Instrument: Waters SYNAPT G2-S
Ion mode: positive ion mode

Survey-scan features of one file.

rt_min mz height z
5.14 269.909 4.5e2 -
5.14 135.992 3.8e2 -
5.14 123.044 2.8e2 -
5.14 171.080 2.7e2 -
5.14 232.986 2.3e2 -
5.20 265.143 2.3e3 -
5.20 125.986 1.4e3 -
5.20 130.967 9.9e2 -
5.20 159.956 9.8e2 -
5.20 263.127 7.8e2 -
5.20 263.089 7.5e2 -
5.20 184.885 5.2e2 -
5.20 407.129 5.2e2 -
5.20 411.234 4.1e2 -
5.20 411.164 3.7e2 -
5.20 117.959 3.6e2 -
5.20 223.063 3.2e2 -
5.27 208.944 9.2e2 -
5.27 142.967 8.5e2 -
5.27 191.941 7.7e2 -
5.27 207.066 5.4e2 -
5.27 201.888 2.9e2 -
5.27 177.901 2.8e2 -
5.27 116.974 2.4e2 -
5.33 218.928 1.4e3 -
5.33 126.972 1.4e3 -
5.33 181.932 5.6e2 -
5.33 179.917 4.3e2 -
5.33 116.975 4.1e2 -
5.33 193.917 2.9e2 -
5.41 190.933 2.1e3 -
5.41 370.221 2.0e3 1
5.41 429.173 1.6e3 -
5.41 151.922 1.1e3 -
5.41 233.079 1.0e3 -
5.41 149.060 7.1e2 -
5.41 567.799 6.7e2 -
5.41 237.934 5.7e2 -
5.41 124.956 4.2e2 -
5.41 307.859 3.2e2 -
5.41 288.918 2.7e2 -
5.47 245.076 1.3e3 -
5.47 144.992 8.4e2 -
5.47 209.939 7.3e2 -
5.47 114.972 6.9e2 -
5.47 476.250 5.6e2 -
5.47 149.024 4.7e2 -
5.47 319.150 3.6e2 -
5.47 220.112 2.9e2 -
5.55 239.059 1.6e3 -
5.55 331.208 1.5e3 -
5.55 141.959 1.2e3 -
5.55 112.956 9.1e2 -
5.55 363.102 6.6e2 -
5.55 299.089 5.1e2 -
5.55 110.009 4.0e2 -
5.55 143.959 2.7e2 -
5.60 173.078 6.3e2 -
5.60 317.133 2.8e2 -
5.66 425.140 1.6e3 -
5.66 151.076 1.4e3 -
5.66 401.176 1.1e3 -
5.66 223.907 7.7e2 -
5.66 346.259 5.8e2 -
5.66 153.067 5.3e2 -
5.66 261.130 3.5e2 -
5.66 103.956 2.5e2 -
5.74 229.085 1.0e3 -
5.74 187.127 5.3e2 -
5.80 393.153 1.1e3 -
5.80 254.141 4.8e2 -
5.80 131.950 4.7e2 -
5.88 223.133 1.8e3 -
5.88 367.170 7.5e2 -
5.88 179.066 6.9e2 -
5.88 360.182 5.8e2 -
5.94 341.120 6.4e2 -
6.02 309.131 2.1e3 -
6.02 288.128 1.4e3 -
6.02 414.268 1.1e3 -
6.02 301.105 7.3e2 -
6.02 409.219 5.7e2 -
6.08 352.210 2.0e3 -
6.08 316.212 1.5e3 -
6.08 339.176 1.4e3 -
6.08 203.070 1.3e3 -
6.08 187.112 1.0e3 -
6.08 342.133 8.8e2 -
6.08 245.116 8.2e2 -
6.14 387.163 1.5e3 -
6.14 219.101 1.5e3 -
6.14 427.156 1.4e3 -
6.14 261.073 7.5e2 -
6.14 114.066 6.7e2 -
6.14 195.088 6.4e2 -
6.22 121.065 1.5e3 -
6.22 179.071 1.3e3 -
6.22 236.168 9.1e2 -
6.22 328.154 7.6e2 -
6.28 301.181 2.2e3 -
6.28 311.147 1.9e3 -
6.28 283.205 1.8e3 -
6.28 467.190 1.6e3 -
6.28 581.229 1.6e3 -
6.28 309.167 1.5e3 -
6.28 499.213 1.4e3 -
6.28 385.146 1.3e3 -
6.28 363.177 1.1e3 -
6.28 395.239 1.0e3 -
6.28 313.106 9.1e2 -
6.28 211.147 7.8e2 -
6.28 159.080 6.4e2 -
6.28 450.178 6.3e2 -
6.28 185.115 5.8e2 -
6.36 365.120 2.0e3 -
6.36 187.148 1.8e3 -
6.36 255.209 1.8e3 -
6.36 344.183 1.6e3 -
6.36 143.085 1.3e3 -
6.36 141.070 1.1e3 -
6.42 319.150 2.1e3 -
6.42 215.106 2.0e3 -
6.42 171.117 1.9e3 -
6.42 157.101 1.6e3 -
6.42 128.062 1.5e3 -
6.42 197.132 1.5e3 -
6.42 175.148 1.2e3 -
6.42 249.185 1.2e3 -
6.42 203.143 1.1e3 -
6.42 165.070 1.1e3 -
6.42 325.197 1.0e3 -
6.42 185.133 1.0e3 -
6.42 155.085 9.5e2 -
6.42 153.069 7.9e2 -
6.42 107.049 7.3e2 -
6.50 351.214 2.1e3 -
6.50 221.153 2.0e3 -
6.50 283.150 1.7e3 -
6.50 327.142 1.4e3 -
6.50 161.059 1.4e3 -
6.50 163.112 1.3e3 -
6.50 152.062 8.5e2 -
6.56 247.169 1.9e3 -
6.56 323.182 1.8e3 -
6.56 189.127 1.8e3 -
6.56 233.153 1.7e3 -
6.56 448.304 1.7e3 -
6.56 180.102 1.7e3 -
6.56 481.204 1.7e3 -
6.56 337.162 1.6e3 -
6.56 303.156 1.5e3 -
6.56 173.096 1.5e3 -
6.56 130.050 1.3e3 -
6.56 205.122 1.3e3 -
6.56 129.069 1.1e3 -
6.56 271.092 1.1e3 -
6.56 199.148 1.1e3 -
6.56 307.151 1.1e3 -
6.56 251.163 1.0e3 -
6.56 185.095 7.5e2 -
6.62 391.208 2.3e3 -
6.62 275.162 2.2e3 -
6.62 147.080 1.8e3 -
6.62 535.248 1.8e3 -
6.62 529.259 1.7e3 -
6.62 193.086 1.5e3 -
6.62 175.111 1.3e3 -
6.62 367.209 9.4e2 -
6.70 272.127 1.5e3 -
6.70 329.137 8.7e2 -
6.76 177.127 1.8e3 -
6.76 373.197 1.0e3 -
6.76 363.213 9.3e2 -
6.76 275.200 9.0e2 -
6.76 207.137 8.6e2 -
6.76 345.168 8.5e2 -
6.76 177.163 6.2e2 -
6.84 203.106 1.4e3 -
6.84 207.101 1.2e3 -
6.84 347.183 9.2e2 -
6.90 349.199 1.8e3 -
6.90 393.224 1.4e3 -
6.90 257.114 1.3e3 -
6.90 195.138 1.3e3 -
6.90 144.991 1.2e3 -
6.90 333.166 9.3e2 -
6.98 149.132 2.0e3 -
6.98 307.188 1.5e3 -
6.98 405.262 1.4e3 -
7.04 207.174 2.2e3 -
7.04 255.211 2.0e3 -
7.04 463.190 2.0e3 -
7.04 279.096 1.3e3 -
7.04 273.221 1.2e3 -
7.09 261.146 2.2e3 -
7.09 137.096 2.0e3 -
7.09 301.140 1.5e3 -
7.09 331.149 1.4e3 -
7.09 243.137 6.1e2 -
7.09 220.111 5.6e2 -
